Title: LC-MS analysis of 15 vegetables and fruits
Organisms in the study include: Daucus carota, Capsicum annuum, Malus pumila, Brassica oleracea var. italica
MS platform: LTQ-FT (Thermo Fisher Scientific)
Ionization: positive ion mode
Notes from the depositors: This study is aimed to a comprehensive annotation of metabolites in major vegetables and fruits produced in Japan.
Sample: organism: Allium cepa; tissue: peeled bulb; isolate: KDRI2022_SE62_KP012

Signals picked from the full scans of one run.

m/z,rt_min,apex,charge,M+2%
962.235,21.10,2.0e4,-,-
312.165,21.17,2.6e4,-,-
132.102,21.17,1.8e4,-,-
474.217,21.25,4.9e4,-,-
636.267,21.25,2.1e4,-,-
410.122,21.25,1.9e4,-,-
442.052,21.59,2.9e4,-,-
294.154,21.59,2.2e4,-,-
307.585,21.59,2.1e4,-,-
492.064,21.59,1.9e4,-,-
751.771,21.59,1.8e4,-,-
847.070,21.59,1.8e4,-,-
749.425,21.59,9.8e3,-,-
673.218,21.66,5.6e4,-,-
571.094,21.66,4.7e4,-,-
487.050,21.66,3.3e4,1,-
967.419,21.66,2.8e4,-,-
359.017,21.66,2.7e4,-,-
962.245,21.66,2.6e4,-,-
319.071,21.66,2.4e4,-,-
839.157,21.66,2.3e4,-,-
570.090,21.66,2.3e4,-,-
813.215,21.66,2.3e4,-,-
292.102,21.66,1.9e4,-,-
845.080,21.66,1.8e4,-,-
404.014,21.66,1.7e4,-,-
171.076,21.73,5.9e4,-,-
964.821,21.73,3.6e4,-,-
310.113,21.81,2.8e4,-,-
360.149,21.97,2.0e4,-,-
172.170,22.20,4.7e3,-,-
195.087,22.29,8.9e3,-,-
198.185,22.36,7.7e3,-,-
1104.820,22.48,8.1e3,-,-
964.818,22.53,1.5e4,-,-
266.088,22.53,1.0e4,-,-
325.211,22.56,7.9e3,-,-
436.344,22.90,1.0e4,-,-
297.082,22.90,7.3e3,-,-
736.548,22.96,8.7e3,-,-
436.339,23.15,9.5e3,-,-
217.082,23.21,1.5e4,-,-
303.041,23.29,9.7e3,-,-
249.205,23.40,1.4e4,-,-
1120.616,23.45,1.6e4,-,-
261.145,23.45,7.5e3,-,-
208.063,23.58,5.4e4,-,-
847.059,23.58,1.9e4,-,-
410.122,23.72,3.9e4,-,-
229.155,23.72,1.0e4,-,-
380.298,23.88,1.9e4,-,-
748.641,23.93,4.9e4,-,-
453.188,23.93,3.8e4,-,-
322.095,23.93,3.3e4,-,-
381.078,23.93,1.8e4,-,-
264.126,23.93,1.1e4,-,-
310.131,23.93,1.0e4,-,-
964.824,23.97,4.1e4,-,-
173.128,23.97,3.7e4,-,-
636.269,23.97,3.6e4,-,-
263.196,23.97,3.0e4,-,-
522.377,24.00,2.8e4,-,-
418.315,24.00,1.8e4,-,-
391.284,24.03,1.1e4,-,-
322.106,24.12,5.0e4,-,-
607.199,24.19,3.6e4,-,-
241.154,24.19,1.5e4,-,-
276.143,24.37,1.8e4,-,-
751.773,24.51,2.8e4,-,-
418.134,24.61,3.4e4,-,-
613.690,24.67,6.6e4,-,-
615.792,24.67,6.3e4,-,-
845.073,24.67,6.0e4,-,-
839.158,24.67,5.1e4,-,-
847.071,24.67,5.0e4,-,-
670.707,24.67,4.6e4,-,-
1122.360,24.67,4.5e4,-,-
522.376,24.67,4.4e4,-,-
578.293,24.77,6.0e4,-,-
263.196,24.77,5.8e4,-,-
493.208,24.77,4.8e4,-,-
462.195,25.01,3.9e4,-,-
276.144,25.07,2.7e4,-,-
198.185,25.24,8.6e3,-,-
348.128,25.33,1.4e4,-,-
409.205,25.33,1.1e4,-,-
268.063,25.33,6.0e3,-,-
369.057,25.41,7.7e3,-,-
337.088,25.49,4.2e4,-,-
325.112,25.49,2.1e4,-,-
275.618,25.49,1.0e4,-,-
163.060,25.58,1.6e4,-,-
959.687,25.58,8.7e3,-,-
307.094,25.66,1.5e4,-,-
219.076,25.74,5.0e3,-,-
394.127,25.88,2.7e4,1,-
674.483,25.88,1.6e4,-,-
388.189,25.95,1.7e4,-,-
383.144,26.03,2.6e4,-,-
436.342,26.03,1.1e4,-,-
967.402,26.03,8.4e3,-,-
613.815,26.11,1.3e4,-,-
360.149,26.11,7.6e3,-,-
385.090,26.27,5.5e3,-,-
321.110,26.34,1.9e4,-,-
221.092,26.34,1.3e4,-,-
410.122,26.34,8.6e3,-,-
1124.121,26.34,7.5e3,-,-
483.101,26.42,5.4e4,-,-
796.271,26.42,1.5e4,-,-
294.264,26.42,5.4e3,-,-
294.064,26.52,3.1e4,-,-
380.129,26.52,1.4e4,-,-
1120.602,26.52,8.1e3,-,-
348.128,26.61,3.9e4,-,-
505.206,26.61,3.7e4,1,-
610.567,26.61,1.0e4,-,-
556.179,26.70,1.5e4,-,-
304.248,26.70,3.7e3,-,-
298.149,26.79,2.0e4,-,-
212.091,26.79,1.7e4,-,-
308.079,26.79,1.5e4,-,-
394.127,26.87,3.9e4,-,-
319.078,26.87,2.5e4,-,-
238.071,26.87,6.0e3,-,-
325.209,26.87,5.5e3,-,-
321.111,26.94,2.9e4,-,-
295.096,26.94,4.5e3,-,-
388.189,27.03,2.4e4,-,-
527.146,27.09,3.7e4,-,-
301.040,27.09,2.9e4,-,-
391.283,27.09,1.3e4,-,-
462.091,27.17,2.6e4,-,-
380.129,27.17,1.8e4,-,-
284.061,27.17,1.8e4,-,-
286.139,27.24,4.3e4,-,-
324.095,27.24,1.7e4,-,-
195.087,27.24,5.5e3,-,-
145.031,27.32,6.0e4,-,-
522.186,27.32,5.8e4,-,-
447.190,27.32,3.4e4,-,-
847.068,27.32,1.5e4,-,-
342.121,27.32,1.3e4,-,-
425.204,27.32,1.1e4,-,-
164.054,27.32,1.0e4,-,-
203.085,27.39,3.4e4,-,-
450.136,27.39,2.1e4,-,-
610.563,27.39,2.1e4,-,-
670.699,27.44,1.4e4,-,-
535.206,27.49,3.3e4,-,-
1122.355,27.49,1.4e4,-,-
611.601,27.49,1.1e4,-,-
606.261,27.53,2.4e4,-,-
547.165,27.53,1.7e4,-,-
324.096,27.63,1.4e4,-,-
466.130,27.72,5.8e4,-,-
171.076,27.72,7.6e3,-,-
230.103,27.85,2.1e4,-,-
1120.624,27.97,3.8e4,-,-
522.188,27.97,3.5e4,-,-
248.058,28.03,3.7e4,-,-
409.219,28.03,3.3e4,-,-
959.684,28.09,5.8e4,-,-
615.790,28.09,5.8e4,-,-
839.157,28.09,3.7e4,-,-
394.215,28.09,3.4e4,-,-
393.982,28.09,2.2e4,-,-
324.112,28.16,3.4e4,-,-
394.273,28.16,2.7e4,-,-
254.102,28.16,2.7e4,-,-
394.245,28.16,2.4e4,-,-
205.101,28.29,4.2e4,-,-
841.144,28.50,4.8e4,-,-
394.054,28.50,3.5e4,-,-
615.797,28.58,6.5e4,-,-
670.706,28.58,5.2e4,-,-
393.909,28.58,1.5e4,-,-
394.013,28.65,2.1e4,-,-
393.937,28.65,1.9e4,-,-
441.152,28.78,5.6e4,-,-
310.128,28.99,3.8e4,-,-
277.085,29.07,4.6e4,-,-
508.200,29.22,4.4e4,-,-
556.361,29.22,4.1e4,-,-
613.689,29.27,6.4e4,-,-
1124.111,29.27,6.3e4,-,-
670.703,29.27,6.1e4,-,-
962.241,29.27,5.7e4,-,-
346.148,29.27,5.5e4,-,-
839.166,29.27,5.0e4,-,-
967.417,29.33,6.3e4,-,-
615.792,29.33,6.1e4,-,-
482.201,29.47,5.7e4,-,-
556.182,29.57,1.1e4,-,-
770.176,29.64,2.5e4,-,-
279.101,29.77,5.6e3,-,-
376.170,29.87,3.4e4,-,-
396.089,29.87,1.6e4,-,-
294.263,29.87,6.2e3,-,-
436.341,30.05,9.6e3,-,-
736.573,30.13,7.1e3,-,-
501.113,30.21,6.3e4,-,-
251.060,30.21,6.1e4,2,-
400.072,30.21,2.7e4,-,-
611.600,30.21,6.1e3,-,-
451.228,30.29,2.7e4,-,-
226.118,30.29,2.0e4,-,-
221.092,30.29,1.7e4,-,-
670.706,30.29,7.6e3,-,-
268.063,30.29,5.5e3,-,-
295.060,30.29,3.8e3,-,-
461.210,30.37,4.1e4,-,-
265.175,30.37,1.8e4,-,-
258.073,30.37,1.5e4,-,-
242.099,30.37,1.4e4,-,-
477.183,30.37,1.1e4,-,-
398.105,30.37,7.6e3,-,-
592.239,30.45,2.2e4,1,-
967.432,30.45,1.0e4,-,-
199.987,30.45,4.8e3,-,-
570.098,30.52,1.6e4,-,-
425.067,30.60,1.8e4,-,-
316.084,30.67,2.3e4,-,-
391.284,30.81,1.3e4,-,-
252.086,30.81,1.2e4,-,-
385.090,30.81,6.3e3,-,-
207.158,30.96,5.1e3,-,-
279.571,31.10,1.6e4,-,-
325.112,31.10,1.5e4,-,-
346.095,31.10,1.1e4,-,-
626.178,31.20,4.4e4,1,-
444.093,31.20,2.4e4,-,-
238.071,31.20,4.6e3,-,-
566.207,31.29,1.7e4,-,-
422.158,31.29,1.1e4,-,-
211.108,31.29,9.1e3,-,-
229.154,31.29,5.6e3,-,-
172.169,31.29,3.6e3,-,-
388.091,31.37,1.7e4,-,-
442.076,31.37,1.4e4,-,-
261.144,31.37,1.2e4,-,-
254.102,31.54,3.2e4,-,-
419.159,31.54,2.4e4,-,-
198.185,31.54,9.3e3,-,-
747.090,31.63,3.4e4,-,-
287.221,31.63,1.3e4,-,-
841.126,31.63,7.7e3,-,-
219.076,31.63,7.1e3,-,-
610.566,31.71,2.2e4,-,-
249.206,31.71,1.8e4,-,-
145.049,31.71,1.7e4,-,-
1381.033,31.71,1.6e4,-,-
847.062,31.71,1.5e4,-,-
325.210,31.71,7.7e3,-,-
962.242,31.80,2.4e4,-,-
670.714,31.80,1.5e4,-,-
472.139,31.80,1.2e4,-,-
171.076,31.80,1.1e4,-,-
510.194,31.89,2.9e4,-,-
497.089,32.06,1.8e4,-,-
400.018,32.13,4.6e4,-,-
375.085,32.13,2.9e4,-,-
388.091,32.21,5.8e4,2,-
408.142,32.21,2.6e4,-,-
488.169,32.21,1.9e4,-,-
502.148,32.29,5.1e4,1,-
518.180,32.29,2.6e4,-,-
389.202,32.29,1.1e4,-,-
856.212,32.29,9.5e3,-,-
474.172,32.29,5.6e3,-,-
621.231,32.37,6.4e4,-,-
268.063,32.37,6.1e3,-,-
294.264,32.37,4.9e3,-,-
199.988,32.37,4.9e3,-,-
613.815,32.44,1.4e4,-,-
369.094,32.51,4.5e4,-,-
348.165,32.51,4.5e4,-,-
376.196,32.51,2.2e4,-,-
236.091,32.51,4.6e3,-,-
532.159,32.60,1.5e4,-,-
431.147,32.60,6.2e3,-,-
428.148,32.67,4.8e4,-,-
349.138,32.74,1.3e4,-,-
613.690,32.87,6.2e4,-,-
610.564,32.87,5.3e4,-,-
655.245,32.87,5.2e4,-,-
198.112,32.94,6.0e4,-,-
847.064,32.94,5.3e4,-,-
409.211,32.94,4.6e4,-,-
959.670,33.00,6.0e4,-,-
261.092,33.05,1.3e4,-,-
751.314,33.11,1.9e4,-,-
411.072,33.24,1.4e4,-,-
267.046,33.37,2.3e4,-,-
632.303,33.37,1.6e4,-,-
786.161,33.37,8.1e3,-,-
325.210,33.37,6.6e3,-,-
277.107,33.44,3.9e4,-,-
461.141,33.44,3.7e4,-,-
484.217,33.44,2.7e4,-,-
419.158,33.44,1.3e4,-,-
325.112,33.44,1.2e4,-,-
315.581,33.44,9.1e3,-,-
436.342,33.44,9.0e3,-,-
287.221,33.44,8.4e3,-,-
428.116,33.51,9.3e3,-,-
410.120,33.60,3.7e4,-,-
237.087,33.91,3.6e4,-,-
291.148,34.28,6.3e4,-,-
291.030,34.28,2.7e4,-,-
291.157,34.34,5.9e4,-,-
291.046,34.34,5.4e4,-,-
749.412,34.34,5.2e4,-,-
291.172,34.34,4.6e4,-,-
468.182,34.65,3.5e4,-,-
507.126,34.65,2.2e4,-,-
287.222,34.65,1.1e4,-,-
254.102,34.71,2.5e4,-,-
372.042,34.71,2.0e4,-,-
235.057,34.78,3.4e4,-,-
919.259,34.87,3.9e4,-,-
423.185,34.87,3.5e4,-,-
299.112,34.96,2.8e4,-,-
420.180,35.05,1.3e4,-,-
390.186,35.14,4.2e4,-,-
360.165,35.14,3.3e4,-,-
381.094,35.14,3.0e4,-,-
391.284,35.14,1.6e4,-,-
207.158,35.14,5.5e3,-,-
438.136,35.23,2.7e4,-,-
204.086,35.23,2.5e4,-,-
321.111,35.23,1.7e4,-,-
436.343,35.23,9.3e3,-,-
171.076,35.23,8.9e3,-,-
199.987,35.23,6.4e3,-,-
325.113,35.31,1.2e4,-,-
324.207,35.41,2.5e4,-,-
618.103,35.41,1.8e4,-,-
361.076,35.41,1.7e4,-,-
249.206,35.41,1.4e4,-,-
283.176,35.50,3.0e4,-,-
198.185,35.50,1.0e4,-,-
294.262,35.50,6.1e3,-,-
389.101,35.59,1.8e4,-,-
295.038,35.80,4.5e4,-,-
295.218,35.80,3.8e4,-,-
295.277,35.80,3.5e4,-,-
295.201,35.89,4.7e4,-,-
196.046,36.11,3.3e4,-,-
253.067,36.17,2.0e4,-,-
291.100,36.22,2.8e4,-,-
803.222,36.28,6.4e4,-,-
489.212,36.28,5.1e4,-,-
205.097,36.28,1.0e4,-,-
386.050,36.46,6.0e4,-,-
325.112,36.46,1.0e4,-,-
436.341,36.46,9.6e3,-,-
581.502,36.54,1.3e4,-,-
789.207,36.79,6.1e4,1,-
266.034,36.79,1.7e4,-,-
198.185,36.79,1.1e4,-,-
325.210,36.79,7.1e3,-,-
470.107,36.86,5.2e4,-,-
325.139,36.86,2.0e4,-,-
967.409,36.86,1.1e4,-,-
199.988,36.86,6.3e3,-,-
372.042,36.92,3.7e4,-,-
432.186,36.92,2.3e4,-,-
681.250,36.92,2.2e4,-,-
207.065,36.92,1.8e4,-,-
438.135,36.92,1.6e4,-,-
431.990,36.92,1.4e4,-,-
670.164,36.99,6.5e4,1,36
811.205,36.99,6.5e4,1,-
409.110,36.99,6.0e4,-,-
641.169,36.99,5.9e4,-,-
591.217,36.99,2.9e4,-,-
561.198,36.99,5.7e3,-,-
341.065,37.15,1.9e4,-,-
455.094,37.24,3.2e4,-,-
434.165,37.24,2.2e4,-,-
399.128,37.24,1.3e4,-,-
581.482,37.24,9.3e3,-,-
508.151,37.51,2.5e4,-,-
321.056,37.51,1.3e4,-,-
255.106,37.51,4.1e3,-,-
346.197,37.61,3.4e4,-,-
234.123,37.70,3.3e4,-,-
321.118,37.70,1.2e4,-,-
217.097,37.79,1.5e4,-,-
763.126,38.15,3.5e4,1,-
508.152,38.15,2.9e4,-,-
199.988,38.15,4.0e3,-,-
272.091,38.15,3.0e3,-,-
503.191,38.22,4.6e4,-,-
581.506,38.22,1.2e4,-,-
195.087,38.22,7.3e3,-,-
250.107,38.22,6.6e3,-,-
380.093,38.34,3.7e4,-,-
960.288,38.41,4.9e4,1,-
